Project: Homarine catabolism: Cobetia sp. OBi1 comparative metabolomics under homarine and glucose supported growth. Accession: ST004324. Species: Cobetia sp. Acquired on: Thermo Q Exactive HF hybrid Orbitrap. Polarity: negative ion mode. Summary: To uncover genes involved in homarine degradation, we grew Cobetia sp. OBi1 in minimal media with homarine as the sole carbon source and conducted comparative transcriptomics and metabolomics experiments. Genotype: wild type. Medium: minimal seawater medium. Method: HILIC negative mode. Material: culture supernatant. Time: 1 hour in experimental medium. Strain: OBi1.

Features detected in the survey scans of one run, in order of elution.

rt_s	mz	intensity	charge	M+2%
129	149.046	9.4e4	-	-
129	126.019	8.7e4	-	-
129	497.173	7.9e4	-	-
129	180.030	7.7e4	-	-
129	256.029	3.0e5	-	-
129	241.145	2.8e5	-	-
129	272.024	1.3e5	-	-
129	201.015	1.1e5	-	-
129	212.132	9.3e4	-	-
129	61.017	8.1e4	-	-
130	92.024	4.8e5	-	-
130	120.056	3.7e5	-	-
130	136.051	3.3e5	-	-
130	133.051	2.4e5	-	-
130	124.051	2.4e5	-	-
130	186.078	2.3e5	-	-
130	67.029	1.8e5	-	-
130	151.092	1.7e5	-	-
130	162.067	1.7e5	-	-
130	100.039	1.5e5	-	-
130	146.072	1.4e5	-	-
130	172.062	1.3e5	-	-
130	137.035	1.2e5	-	-
130	178.014	9.8e4	-	-
130	165.077	9.1e4	-	-
130	166.014	7.5e4	-	-
130	111.019	7.0e4	-	-
131	127.039	3.7e5	-	-
131	123.044	1.4e5	-	-
131	83.049	1.2e5	-	-
131	172.007	7.1e4	-	-
131	114.935	5.7e4	-	-
132	199.051	5.0e5	-	-
132	168.030	3.8e5	-	-
132	121.051	3.7e5	-	-
132	130.040	3.4e5	-	-
132	119.049	2.7e5	-	-
132	169.040	1.8e5	-	-
132	281.249	1.5e5	-	-
132	206.009	1.3e5	-	-
132	198.078	1.3e5	-	-
132	97.065	9.9e4	-	-
132	61.036	9.2e4	-	-
132	78.918	7.1e4	-	-
132	141.091	6.9e4	-	-
133	74.990	4.4e5	-	-
133	200.129	4.0e5	-	-
133	157.050	3.5e5	-	-
133	92.021	2.1e5	-	-
133	93.018	1.9e5	-	-
133	233.103	1.5e5	-	-
133	126.904	1.0e5	-	-
133	127.050	5.5e4	-	-
134	238.051	3.7e5	-	-
134	213.030	3.7e5	-	-
134	225.161	3.6e5	-	-
134	145.086	3.2e5	-	-
134	158.986	2.8e5	-	-
134	166.081	2.7e5	-	-
134	187.051	2.4e5	-	-
134	201.113	2.2e5	-	-
134	175.007	2.0e5	-	-
134	211.098	2.0e5	-	-
134	239.046	2.0e5	-	-
134	127.076	1.9e5	-	-
134	203.093	1.8e5	-	-
134	150.055	1.8e5	-	-
134	196.054	1.6e5	-	-
134	197.036	1.6e5	-	-
134	167.071	1.5e5	-	-
134	175.062	1.5e5	-	-
134	215.092	1.5e5	-	-
134	162.019	1.2e5	-	-
134	113.060	1.2e5	-	-
134	181.025	1.2e5	-	-
134	171.056	1.1e5	-	-
134	170.996	6.5e4	-	-
135	227.129	4.5e5	-	-
135	173.035	4.0e5	-	-
135	204.034	3.9e5	-	-
135	205.025	3.9e5	-	-
135	98.024	3.5e5	-	-
135	145.040	3.4e5	-	-
135	185.035	3.4e5	-	-
135	189.030	3.3e5	-	-
135	245.021	2.8e5	-	-
135	113.035	2.6e5	-	-
135	227.997	2.6e5	-	-
135	159.066	2.5e5	-	-
135	113.024	2.5e5	-	-
135	189.077	2.2e5	-	-
135	148.040	2.0e5	-	-
135	161.024	1.9e5	-	-
135	141.055	1.5e5	-	-
135	201.077	1.2e5	-	-
135	217.108	1.2e5	-	-
135	108.045	1.1e5	-	-
135	195.056	1.1e5	-	-
135	192.066	9.7e4	-	-
135	80.916	7.9e4	-	-
135	99.044	7.5e4	-	-
135	83.013	7.1e4	-	-
136	201.023	3.8e5	-	-
136	170.082	7.7e4	-	-
137	114.935	3.8e5	-	-
137	114.068	3.4e5	-	-
137	229.145	3.4e5	-	-
137	448.181	1.2e5	-	-
137	124.016	5.1e4	-	-
138	145.051	4.6e5	-	-
138	68.013	3.8e5	-	-
138	82.029	3.7e5	-	-
138	105.045	3.2e5	-	-
138	111.055	2.9e5	-	-
138	123.055	2.7e5	-	-
138	134.035	2.5e5	-	-
138	110.035	2.5e5	-	-
138	65.997	2.1e5	-	-
138	107.024	1.9e5	-	-
138	102.055	1.8e5	-	-
138	125.035	1.1e5	-	-
138	412.059	1.1e5	-	-
139	168.050	9.7e4	-	-
139	157.991	9.2e4	-	-
139	194.906	3.4e5	-	-
140	229.018	2.2e5	-	-
141	120.056	3.7e5	-	-
141	130.040	3.1e5	-	-
141	153.981	2.5e5	-	-
141	117.928	1.1e5	-	-
141	80.011	9.8e4	-	-
141	208.934	9.0e4	-	-
141	238.089	7.3e4	-	-
141	82.960	6.1e4	-	-
141	99.008	5.4e4	-	-
142	205.018	1.7e5	-	-
142	227.058	1.1e5	-	-
142	132.867	8.5e4	-	-
142	142.014	8.1e4	-	-
143	170.061	1.8e5	-	-
143	159.030	8.7e4	-	-
143	158.016	5.9e4	-	-
145	213.023	9.2e4	-	-
145	70.029	7.0e4	-	-
145	107.037	6.6e4	-	-
146	95.951	9.0e4	-	-
146	413.053	8.4e4	-	-
146	139.937	6.8e4	-	-
147	121.954	1.1e5	-	-
147	188.093	8.0e4	-	-
148	339.905	4.8e5	-	-
148	227.202	2.4e5	-	-
148	203.869	9.9e4	-	-
148	185.010	6.4e4	-	-
148	149.060	6.4e4	-	-
149	123.901	3.0e5	-	-
149	105.935	1.5e5	-	-
149	125.899	1.4e5	-	-
149	201.510	9.6e4	-	-
149	153.030	8.1e4	-	-
149	560.876	7.8e4	-	-
149	299.092	7.4e4	-	-
149	146.035	6.7e4	-	-
149	79.956	2.2e5	-	-
149	292.193	6.7e4	-	-
150	92.024	4.6e5	-	-
150	65.013	4.4e5	-	-
150	81.045	2.7e5	-	-
150	148.051	2.3e5	-	-
150	150.067	2.1e5	-	-
150	122.035	2.0e5	-	-
150	147.067	1.9e5	-	-
150	123.027	1.4e5	-	-
150	108.056	1.4e5	-	-
150	135.067	1.3e5	-	-
150	67.029	1.2e5	-	-
150	146.072	1.2e5	-	-
150	134.071	1.0e5	-	-
150	177.078	1.0e5	-	-
150	140.965	7.9e4	-	-
152	260.916	1.6e5	-	-
152	93.972	1.3e5	-	-
153	489.035	1.3e5	-	-
154	83.049	2.5e5	-	-
154	61.017	1.3e5	-	-
154	124.018	5.3e4	-	-
155	262.914	1.5e5	-	-
156	220.025	1.1e5	-	-
156	143.034	6.4e4	-	-
156	185.035	6.1e4	-	-
157	119.975	4.7e5	-	-
157	215.083	5.5e4	-	-
159	474.287	7.5e4	-	-
159	241.218	6.9e4	-	-
159	144.045	4.3e5	-	-
159	164.986	8.7e4	-	-
159	275.048	6.9e4	-	-
160	208.934	8.3e4	-	-
160	72.992	7.3e4	-	-
160	227.058	7.2e4	-	-
